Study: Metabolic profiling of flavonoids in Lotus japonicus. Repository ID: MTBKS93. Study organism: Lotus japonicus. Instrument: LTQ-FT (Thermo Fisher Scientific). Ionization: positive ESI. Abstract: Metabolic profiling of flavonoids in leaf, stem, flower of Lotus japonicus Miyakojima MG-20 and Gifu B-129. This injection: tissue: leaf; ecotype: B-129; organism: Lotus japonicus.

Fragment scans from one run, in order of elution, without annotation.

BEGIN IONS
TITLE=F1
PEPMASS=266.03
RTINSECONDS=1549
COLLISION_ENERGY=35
249.08 100
END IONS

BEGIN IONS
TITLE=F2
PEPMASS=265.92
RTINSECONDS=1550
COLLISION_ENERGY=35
245.54 1
249.03 100
END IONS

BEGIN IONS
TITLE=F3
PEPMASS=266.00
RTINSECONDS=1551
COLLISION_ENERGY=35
249.10 100
END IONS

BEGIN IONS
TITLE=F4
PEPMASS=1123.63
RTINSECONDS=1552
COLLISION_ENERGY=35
863.50 2
864.56 2
898.59 1
948.59 2
994.57 6
995.56 4
996.61 2
1037.65 4
1038.64 3
1061.61 1
1065.59 100
1066.58 63
1067.62 21
1095.66 2
1096.68 2
1105.63 21
1106.67 15
1107.73 5
END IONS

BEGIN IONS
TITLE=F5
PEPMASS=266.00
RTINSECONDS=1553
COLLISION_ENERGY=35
249.05 100
END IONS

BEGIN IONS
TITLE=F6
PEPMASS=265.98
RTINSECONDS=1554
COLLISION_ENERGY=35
249.07 100
END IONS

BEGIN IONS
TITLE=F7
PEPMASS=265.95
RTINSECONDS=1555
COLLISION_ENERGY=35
249.09 100
END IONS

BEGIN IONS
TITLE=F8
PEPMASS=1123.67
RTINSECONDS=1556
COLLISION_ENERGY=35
863.53 2
864.72 1
898.59 2
994.59 7
995.61 5
996.69 1
1037.59 3
1038.63 2
1061.72 1
1062.65 1
1065.62 100
1066.62 57
1067.61 19
1095.68 3
1096.70 2
1105.61 22
1106.64 15
1107.75 4
END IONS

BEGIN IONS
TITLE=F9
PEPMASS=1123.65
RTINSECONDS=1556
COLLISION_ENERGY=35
863.38 2
864.44 1
898.53 2
994.59 8
995.58 3
996.51 2
1037.56 3
1038.60 2
1039.62 1
1061.62 2
1065.65 100
1066.65 65
1067.70 18
1095.54 4
1096.64 2
1105.65 23
1106.67 15
1107.69 5
END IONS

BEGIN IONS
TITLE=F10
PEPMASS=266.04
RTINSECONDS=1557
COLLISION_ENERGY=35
249.03 100
END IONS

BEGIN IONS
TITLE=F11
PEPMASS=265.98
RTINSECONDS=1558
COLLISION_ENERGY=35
249.05 100
END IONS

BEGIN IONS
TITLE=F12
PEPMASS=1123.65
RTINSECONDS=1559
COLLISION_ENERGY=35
863.48 3
864.55 1
898.75 2
994.59 8
995.64 5
996.56 1
1037.60 3
1038.69 2
1039.86 1
1061.62 2
1065.60 100
1066.56 60
1067.57 18
1095.59 4
1096.66 3
1105.66 23
1106.68 15
1107.55 5
END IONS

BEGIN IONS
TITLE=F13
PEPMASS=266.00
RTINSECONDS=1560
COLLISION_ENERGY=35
249.07 100
END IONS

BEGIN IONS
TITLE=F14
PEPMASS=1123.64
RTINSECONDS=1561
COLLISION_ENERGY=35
863.46 2
864.52 2
898.53 2
899.55 2
949.64 1
994.49 8
995.70 5
996.88 1
1037.64 4
1038.62 2
1065.64 100
1066.60 69
1067.59 21
1095.74 3
1096.61 2
1105.71 26
1106.66 14
1107.63 4
END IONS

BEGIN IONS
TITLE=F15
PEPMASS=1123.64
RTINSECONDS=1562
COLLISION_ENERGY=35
863.47 2
864.51 1
898.60 2
948.67 2
994.58 7
995.60 5
996.68 1
1037.62 4
1038.74 2
1061.78 1
1065.58 100
1066.60 66
1067.59 20
1095.65 3
1096.72 2
1105.67 25
1106.67 15
1107.70 6
END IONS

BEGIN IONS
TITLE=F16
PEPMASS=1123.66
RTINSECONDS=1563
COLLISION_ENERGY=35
863.40 2
864.54 2
898.54 2
948.55 2
994.56 6
995.67 5
996.76 1
1037.65 4
1038.67 2
1062.70 2
1065.63 100
1066.62 58
1067.62 20
1095.64 4
1096.68 2
1105.63 22
1106.67 15
1107.66 4
END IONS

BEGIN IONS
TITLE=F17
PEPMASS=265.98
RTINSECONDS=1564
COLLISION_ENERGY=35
231.18 1
249.16 100
END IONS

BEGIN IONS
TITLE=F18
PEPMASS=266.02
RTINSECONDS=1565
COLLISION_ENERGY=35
231.09 3
249.06 100
END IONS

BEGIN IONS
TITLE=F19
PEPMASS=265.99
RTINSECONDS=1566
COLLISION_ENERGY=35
231.08 2
249.02 100
END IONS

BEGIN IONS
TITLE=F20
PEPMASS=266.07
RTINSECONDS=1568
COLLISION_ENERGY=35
163.01 1
180.77 2
230.99 4
249.07 100
END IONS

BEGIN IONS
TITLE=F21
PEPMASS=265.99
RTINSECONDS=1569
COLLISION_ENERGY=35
162.86 2
180.92 1
230.54 2
231.21 3
248.52 8
249.14 100
END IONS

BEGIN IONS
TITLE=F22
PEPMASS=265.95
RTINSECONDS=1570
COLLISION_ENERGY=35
163.11 1
180.66 1
231.05 3
247.16 1
249.04 100
END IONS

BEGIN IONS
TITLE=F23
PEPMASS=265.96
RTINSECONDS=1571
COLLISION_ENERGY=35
162.99 1
230.89 3
249.08 100
END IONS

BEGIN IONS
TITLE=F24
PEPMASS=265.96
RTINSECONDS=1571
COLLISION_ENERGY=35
230.44 1
231.12 2
249.12 100
END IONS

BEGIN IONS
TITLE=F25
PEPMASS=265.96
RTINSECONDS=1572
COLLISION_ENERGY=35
230.91 2
249.06 100
END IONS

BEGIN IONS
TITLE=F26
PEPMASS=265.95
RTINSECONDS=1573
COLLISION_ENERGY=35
231.06 2
249.06 100
END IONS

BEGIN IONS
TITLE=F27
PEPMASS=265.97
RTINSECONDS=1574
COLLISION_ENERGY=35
230.98 2
249.06 100
END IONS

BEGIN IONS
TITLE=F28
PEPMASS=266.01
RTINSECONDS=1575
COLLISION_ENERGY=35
231.09 1
249.10 100
END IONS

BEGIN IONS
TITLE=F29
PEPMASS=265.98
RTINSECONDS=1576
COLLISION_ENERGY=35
249.05 100
END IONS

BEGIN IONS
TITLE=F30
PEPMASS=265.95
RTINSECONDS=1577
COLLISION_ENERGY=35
249.12 100
END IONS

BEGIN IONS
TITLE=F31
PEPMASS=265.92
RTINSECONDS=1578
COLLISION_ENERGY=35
249.04 100
END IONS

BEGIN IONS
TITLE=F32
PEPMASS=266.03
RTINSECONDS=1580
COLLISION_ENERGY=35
249.09 100
END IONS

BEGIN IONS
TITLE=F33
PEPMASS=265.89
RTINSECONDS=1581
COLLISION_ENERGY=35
247.05 1
249.05 100
END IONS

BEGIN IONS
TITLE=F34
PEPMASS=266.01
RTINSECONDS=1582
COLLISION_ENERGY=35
249.02 100
END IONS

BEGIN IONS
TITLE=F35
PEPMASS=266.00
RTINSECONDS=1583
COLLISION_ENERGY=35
249.00 100
END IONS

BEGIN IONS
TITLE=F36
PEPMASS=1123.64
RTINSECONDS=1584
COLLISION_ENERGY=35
863.58 2
864.54 2
898.58 1
899.51 1
994.61 7
995.66 6
996.68 1
1037.63 3
1038.56 3
1061.70 1
1065.64 100
1066.62 60
1067.62 19
1095.66 4
1096.78 2
1105.65 23
1106.65 15
1107.75 5
END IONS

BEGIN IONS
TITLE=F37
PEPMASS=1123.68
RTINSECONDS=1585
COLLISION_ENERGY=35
863.38 3
898.49 2
948.62 1
994.55 7
995.59 4
1037.69 4
1038.62 3
1065.62 100
1066.67 56
1067.72 18
1095.64 4
1096.67 3
1097.75 1
1105.65 21
1106.67 15
1107.82 4
END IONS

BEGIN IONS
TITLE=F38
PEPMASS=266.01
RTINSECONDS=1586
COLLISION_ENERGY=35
219.15 1
249.01 100
END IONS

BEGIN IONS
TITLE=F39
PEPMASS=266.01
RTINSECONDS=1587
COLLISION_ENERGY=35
249.07 100
END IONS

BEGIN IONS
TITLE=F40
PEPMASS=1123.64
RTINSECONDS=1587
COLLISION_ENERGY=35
863.46 3
898.58 1
994.54 6
995.56 5
996.51 1
1037.63 4
1038.64 2
1039.70 1
1061.63 2
1065.57 100
1066.61 61
1067.66 20
1095.64 4
1096.69 1
1097.69 1
1105.66 22
1106.62 15
1107.65 4
END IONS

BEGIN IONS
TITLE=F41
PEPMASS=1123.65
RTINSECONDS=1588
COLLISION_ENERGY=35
863.58 2
898.51 2
899.65 1
994.56 7
995.58 6
996.64 1
1037.66 3
1038.66 3
1061.58 2
1062.71 1
1065.59 100
1066.65 62
1067.74 18
1095.58 3
1096.65 2
1105.64 22
1106.63 17
1107.67 4
END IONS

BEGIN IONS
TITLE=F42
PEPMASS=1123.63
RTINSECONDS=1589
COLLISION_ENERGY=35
863.39 2
864.44 2
881.46 2
994.59 6
995.62 4
996.55 1
1021.51 1
1037.52 4
1038.62 2
1065.59 100
1066.63 60
1067.67 18
1095.67 3
1096.71 3
1097.75 2
1105.70 23
1106.65 17
1107.76 5
END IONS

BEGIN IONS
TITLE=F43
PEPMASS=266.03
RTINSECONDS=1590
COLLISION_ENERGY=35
249.14 100
END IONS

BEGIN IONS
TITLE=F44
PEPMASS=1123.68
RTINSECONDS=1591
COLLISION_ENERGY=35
863.56 2
898.63 1
911.69 1
994.62 8
995.58 3
996.64 1
1037.68 3
1038.69 3
1061.75 1
1062.73 1
1065.66 100
1066.66 56
1067.71 19
1095.66 4
1096.77 2
1105.66 27
1106.68 15
1107.62 5
END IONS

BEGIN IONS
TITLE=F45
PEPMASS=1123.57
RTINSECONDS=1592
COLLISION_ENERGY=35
863.33 2
864.38 2
881.72 1
898.52 3
948.61 2
994.64 7
995.67 4
996.62 1
1037.54 3
1038.66 3
1065.62 100
1066.65 55
1067.63 17
1095.71 4
1096.74 2
1105.62 24
1106.64 16
1107.77 5
END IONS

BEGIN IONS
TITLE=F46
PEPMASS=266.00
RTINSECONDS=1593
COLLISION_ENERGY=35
249.07 100
END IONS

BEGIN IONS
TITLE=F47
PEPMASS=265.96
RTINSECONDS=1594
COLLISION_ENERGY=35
249.00 100
END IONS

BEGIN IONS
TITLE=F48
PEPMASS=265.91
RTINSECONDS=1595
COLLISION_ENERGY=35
249.05 100
END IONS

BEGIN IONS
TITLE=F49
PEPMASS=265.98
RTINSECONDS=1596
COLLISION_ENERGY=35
249.00 100
END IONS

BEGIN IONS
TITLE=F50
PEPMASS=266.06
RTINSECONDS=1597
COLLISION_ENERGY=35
249.07 100
END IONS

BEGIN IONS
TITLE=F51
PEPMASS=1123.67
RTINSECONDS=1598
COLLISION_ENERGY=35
863.45 2
864.61 1
898.51 1
899.64 1
948.66 1
994.57 7
995.60 4
1037.67 2
1038.69 3
1061.76 1
1065.64 100
1066.61 56
1067.61 17
1095.50 3
1096.53 3
1105.61 20
1106.67 13
1107.76 5
END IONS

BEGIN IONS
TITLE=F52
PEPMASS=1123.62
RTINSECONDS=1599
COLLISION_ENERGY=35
863.39 3
864.28 1
898.61 2
899.57 1
994.55 8
995.59 4
996.70 1
1037.54 2
1038.74 3
1061.81 1
1065.61 100
1066.61 66
1067.68 21
1095.58 5
1096.77 3
1105.64 22
1106.67 16
1107.80 5
END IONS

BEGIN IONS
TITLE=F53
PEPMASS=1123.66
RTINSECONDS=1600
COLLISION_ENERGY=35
863.56 2
864.56 1
881.43 1
898.52 2
948.52 2
994.50 8
995.65 6
1037.66 2
1038.70 1
1062.80 3
1065.57 100
1066.60 62
1067.62 18
1095.56 4
1096.74 2
1105.63 23
1106.63 16
1107.80 6
END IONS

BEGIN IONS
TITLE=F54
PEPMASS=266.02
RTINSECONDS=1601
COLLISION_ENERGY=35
249.02 100
END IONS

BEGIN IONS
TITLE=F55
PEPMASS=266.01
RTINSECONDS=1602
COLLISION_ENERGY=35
249.06 100
END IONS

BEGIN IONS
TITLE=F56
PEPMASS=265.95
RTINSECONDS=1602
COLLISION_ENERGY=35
249.06 100
END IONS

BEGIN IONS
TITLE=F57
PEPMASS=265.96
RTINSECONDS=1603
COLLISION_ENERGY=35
249.06 100
END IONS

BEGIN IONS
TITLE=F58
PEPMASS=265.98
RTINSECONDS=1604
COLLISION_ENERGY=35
249.05 100
END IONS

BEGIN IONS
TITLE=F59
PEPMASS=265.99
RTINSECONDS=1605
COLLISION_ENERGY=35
249.05 100
END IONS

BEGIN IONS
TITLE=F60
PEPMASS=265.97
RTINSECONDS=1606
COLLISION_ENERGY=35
249.07 100
END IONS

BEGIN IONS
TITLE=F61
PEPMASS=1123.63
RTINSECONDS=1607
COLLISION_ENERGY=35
863.50 2
864.50 1
898.59 2
899.55 2
994.60 7
995.62 6
1037.65 4
1038.71 3
1039.63 1
1061.68 1
1065.65 100
1066.64 62
1067.65 22
1095.61 3
1096.62 2
1105.65 22
1106.65 15
1107.68 5
END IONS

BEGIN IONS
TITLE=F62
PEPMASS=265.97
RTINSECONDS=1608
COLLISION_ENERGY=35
249.07 100
END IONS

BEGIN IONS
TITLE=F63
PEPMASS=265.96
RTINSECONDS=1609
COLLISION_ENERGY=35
249.12 100
END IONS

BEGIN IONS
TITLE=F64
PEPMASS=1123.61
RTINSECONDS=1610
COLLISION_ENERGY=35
863.57 2
864.61 2
881.54 1
948.53 1
994.55 6
995.66 4
996.56 1
1037.62 4
1038.62 3
1061.60 2
1065.62 100
1066.64 62
1067.68 20
1095.58 3
1096.62 2
1105.62 21
1106.67 14
1107.75 4
END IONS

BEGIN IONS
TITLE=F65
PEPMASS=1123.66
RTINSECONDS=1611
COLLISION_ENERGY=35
863.46 3
864.47 2
898.52 2
948.70 1
994.55 7
995.59 4
996.61 1
1037.60 3
1038.70 3
1061.61 2
1065.64 100
1066.62 68
1067.62 20
1095.71 2
1096.68 2
1105.65 23
1106.70 17
1107.73 7
END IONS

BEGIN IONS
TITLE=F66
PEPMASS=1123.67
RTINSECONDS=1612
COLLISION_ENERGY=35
863.46 3
864.54 2
898.62 2
994.60 8
995.59 4
996.75 1
1037.60 4
1038.63 2
1061.80 2
1065.62 100
1066.64 58
1067.74 19
1095.63 4
1096.66 2
1097.65 1
1105.66 23
1106.67 16
1107.63 5
END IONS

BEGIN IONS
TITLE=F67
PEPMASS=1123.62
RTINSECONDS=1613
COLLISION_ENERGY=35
863.46 2
864.60 1
898.60 2
948.65 1
994.56 7
995.59 5
996.78 1
1037.60 4
1038.53 2
1039.71 1
1065.63 100
1066.68 71
1067.64 17
1095.57 3
1096.57 2
1105.64 23
1106.67 15
1107.81 4
END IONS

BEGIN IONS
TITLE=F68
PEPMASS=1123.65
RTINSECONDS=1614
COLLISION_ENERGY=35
863.49 3
864.60 2
994.56 7
995.53 4
996.47 2
1037.52 3
1038.66 2
1061.82 1
1065.64 100
1066.64 57
1067.70 18
1095.60 3
1096.59 2
1105.63 23
1106.65 15
1107.65 4
END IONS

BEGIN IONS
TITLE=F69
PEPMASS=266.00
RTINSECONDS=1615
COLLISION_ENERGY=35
249.09 100
END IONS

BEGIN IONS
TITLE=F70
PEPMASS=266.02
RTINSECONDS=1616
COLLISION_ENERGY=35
249.02 100
END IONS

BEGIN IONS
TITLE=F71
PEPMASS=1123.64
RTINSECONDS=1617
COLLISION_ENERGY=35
863.56 3
864.36 2
898.59 2
948.61 2
994.65 7
995.66 4
996.67 1
1037.66 4
1038.74 3
1061.65 1
1065.68 100
1066.63 58
1067.61 19
1095.62 3
1096.61 3
1105.63 25
1106.71 14
1107.74 5
END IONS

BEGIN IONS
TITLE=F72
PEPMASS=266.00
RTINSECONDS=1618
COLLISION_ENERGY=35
249.06 100
END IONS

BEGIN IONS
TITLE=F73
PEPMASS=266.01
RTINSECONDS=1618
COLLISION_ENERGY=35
249.04 100
END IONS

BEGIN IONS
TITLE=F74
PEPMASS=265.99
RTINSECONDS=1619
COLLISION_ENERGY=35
249.05 100
END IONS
